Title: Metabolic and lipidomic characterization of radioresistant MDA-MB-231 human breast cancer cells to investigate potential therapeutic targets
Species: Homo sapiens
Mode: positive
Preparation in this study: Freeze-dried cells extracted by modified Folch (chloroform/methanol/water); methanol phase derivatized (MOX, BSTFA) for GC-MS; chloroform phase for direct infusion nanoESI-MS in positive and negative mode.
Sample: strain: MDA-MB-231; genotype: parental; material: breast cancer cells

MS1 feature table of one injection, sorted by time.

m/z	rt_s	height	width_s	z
1037.0	47	2.8e4	2	1
986.3	47	2.7e4	2	-
1081.3	47	1.7e4	1	-
1085.4	47	1.7e4	1	-
782.6	47	3.3e4	9	-
822.9	47	2.1e4	14	-
1033.9	47	2.0e4	1	-
838.5	47	1.9e4	2	-
633.0	47	1.7e4	9	-
832.4	47	2.1e4	6	-
835.4	47	2.1e4	1	1
639.3	47	1.8e4	3	-
684.0	47	1.7e4	2	-
812.7	47	2.2e4	16	-
522.9	47	2.1e4	7	1
748.3	47	2.0e4	3	-
811.6	47	2.0e4	6	-
599.0	47	2.0e4	3	-
943.9	47	1.8e4	1	-
686.0	47	1.9e4	5	-
1040.9	47	1.8e4	5	-
733.6	47	2.9e4	6	-
821.4	47	2.4e4	2	-
833.8	47	2.1e4	9	-
1036.9	47	2.1e4	6	-
825.2	47	1.9e4	3	-
1042.4	47	1.8e4	8	-
578.0	48	2.9e4	13	-
593.9	48	2.5e4	7	-
732.0	48	2.4e4	2	-
684.1	48	2.3e4	6	-
1034.6	48	1.9e4	6	-
830.8	48	1.8e4	19	-
808.1	48	1.8e4	5	-
1103.9	48	1.7e4	1	-
592.8	48	3.1e4	7	-
1169.3	48	2.6e4	2	1
815.2	48	2.6e4	5	-
772.8	48	2.2e4	9	-
676.1	48	1.9e4	10	-
836.4	48	1.7e4	11	-
582.9	48	1.7e4	2	-
532.2	48	3.3e4	7	1
1008.8	48	2.2e4	4	-
1168.0	48	1.9e4	2	-
579.8	48	1.8e4	1	-
896.2	48	3.3e4	3	-
746.7	48	2.5e4	1	-
832.7	48	2.4e4	13	1
612.1	48	2.4e4	6	-
783.5	48	2.1e4	8	-
521.5	48	2.0e4	2	-
777.3	48	1.7e4	4	-
610.1	48	3.4e4	4	-
563.4	48	2.8e4	2	-
797.4	48	1.9e4	9	-
792.8	48	1.7e4	3	-
849.8	48	1.7e4	1	-
834.5	48	3.2e4	1	-
762.7	48	2.9e4	2	-
822.3	48	2.3e4	5	-
703.6	48	2.2e4	4	-
641.6	48	1.9e4	9	-
537.3	48	2.1e4	3	-
763.1	48	2.0e4	7	-
757.8	48	1.9e4	1	-
607.1	48	1.8e4	6	-
1036.5	48	2.6e4	3	1
685.1	48	1.8e4	16	-
627.9	48	1.8e4	5	-
600.6	48	1.7e4	3	-
704.5	49	2.5e4	10	1
1016.8	49	1.9e4	2	-
790.3	49	1.9e4	4	-
748.8	49	1.8e4	5	1
633.3	49	1.7e4	1	-
1009.9	49	3.1e4	3	-
895.7	49	2.8e4	11	1
822.9	49	2.4e4	11	-
795.0	49	2.0e4	1	-
1009.4	49	3.3e4	1	-
985.5	49	2.5e4	11	-
776.1	49	2.3e4	3	-
768.7	49	2.3e4	1	-
1035.9	49	2.1e4	3	-
1018.9	49	2.0e4	2	-
598.8	49	1.9e4	14	-
676.9	49	1.9e4	10	-
719.5	49	1.8e4	5	-
782.5	49	3.1e4	2	-
746.7	49	2.8e4	2	-
796.7	49	2.4e4	9	-
718.5	49	2.4e4	3	-
704.8	49	1.9e4	2	-
896.7	49	1.9e4	3	-
804.7	49	3.4e4	2	-
762.4	49	3.0e4	8	1
706.5	49	2.4e4	7	-
832.0	49	2.4e4	2	-
834.9	49	2.4e4	7	-
706.9	49	1.9e4	1	-
599.9	49	1.9e4	5	-
761.2	49	3.5e4	2	-
821.1	49	3.3e4	3	-
734.8	49	2.8e4	4	-
833.1	49	2.5e4	2	-
763.1	49	2.0e4	6	-
831.2	49	1.8e4	5	-
806.8	49	1.8e4	2	-
789.4	49	3.1e4	2	-
790.3	49	2.8e4	8	-
733.8	49	2.5e4	1	-
704.4	49	2.4e4	4	-
813.5	49	2.0e4	7	-
797.1	49	2.0e4	2	-
735.4	49	1.8e4	8	-
615.0	49	3.0e4	7	-
1014.9	49	2.6e4	5	-
815.9	49	2.3e4	3	-
1015.4	49	1.9e4	4	-
986.5	49	1.9e4	11	-
613.3	49	1.7e4	3	-
562.9	50	2.4e4	1	-
508.6	50	2.2e4	3	-
1056.7	50	2.0e4	6	1
806.4	50	2.0e4	11	-
812.5	50	1.9e4	8	-
798.0	50	1.8e4	3	-
580.0	50	1.7e4	4	-
598.4	50	1.7e4	4	-
591.8	50	1.7e4	3	-
834.6	50	2.3e4	2	-
747.6	50	2.0e4	7	-
615.3	50	2.0e4	5	-
680.1	50	2.0e4	3	-
780.4	50	1.9e4	6	-
894.8	50	1.9e4	10	-
810.9	50	1.9e4	3	1
687.8	50	1.8e4	5	-
1168.7	50	1.8e4	5	-
744.4	50	1.8e4	3	-
810.5	50	2.3e4	9	-
632.6	50	1.8e4	2	-
824.4	50	1.8e4	3	-
897.5	50	1.7e4	1	-
563.2	50	3.4e4	7	-
789.7	50	3.1e4	6	-
816.2	50	2.6e4	16	-
703.4	50	2.1e4	1	-
783.0	50	2.0e4	4	-
1040.4	50	1.9e4	2	-
1060.4	50	1.8e4	1	-
840.6	50	1.8e4	3	-
1039.4	50	1.7e4	3	-
750.3	50	1.7e4	5	-
537.3	50	2.6e4	1	-
746.2	50	2.0e4	1	-
775.3	50	2.0e4	1	1
596.4	50	1.7e4	1	-
1035.5	50	2.7e4	6	-
704.2	50	2.1e4	9	-
577.5	50	2.0e4	3	-
795.3	50	1.9e4	10	-
706.1	50	1.8e4	2	-
521.9	50	1.7e4	1	-
757.9	50	2.4e4	1	-
987.5	50	2.0e4	1	-
606.6	50	1.9e4	8	-
480.6	50	1.7e4	6	-
625.0	50	3.0e4	3	-
759.7	50	2.7e4	2	-
823.3	50	2.1e4	5	-
749.4	50	1.9e4	2	-
590.9	50	1.9e4	13	-
599.0	50	1.8e4	7	-
747.4	50	1.7e4	6	-
1015.1	50	1.7e4	2	-
564.3	51	2.6e4	12	-
1014.6	51	2.4e4	1	-
825.1	51	2.3e4	4	-
1169.3	51	2.1e4	2	-
768.4	51	2.0e4	4	1
640.2	51	1.8e4	1	-
578.6	51	3.4e4	11	-
721.3	51	2.5e4	7	-
735.6	51	2.0e4	7	-
617.1	51	2.0e4	10	-
831.9	51	1.9e4	3	-
809.8	51	1.9e4	3	-
1108.7	51	1.7e4	2	-
816.3	51	3.0e4	2	-
504.6	51	2.1e4	9	-
808.9	51	1.9e4	2	-
1071.9	51	1.7e4	4	-
576.4	51	3.1e4	6	-
607.5	51	2.2e4	10	-
685.2	51	1.8e4	5	-
608.2	51	3.4e4	4	-
785.4	51	3.0e4	2	-
640.9	51	2.2e4	10	-
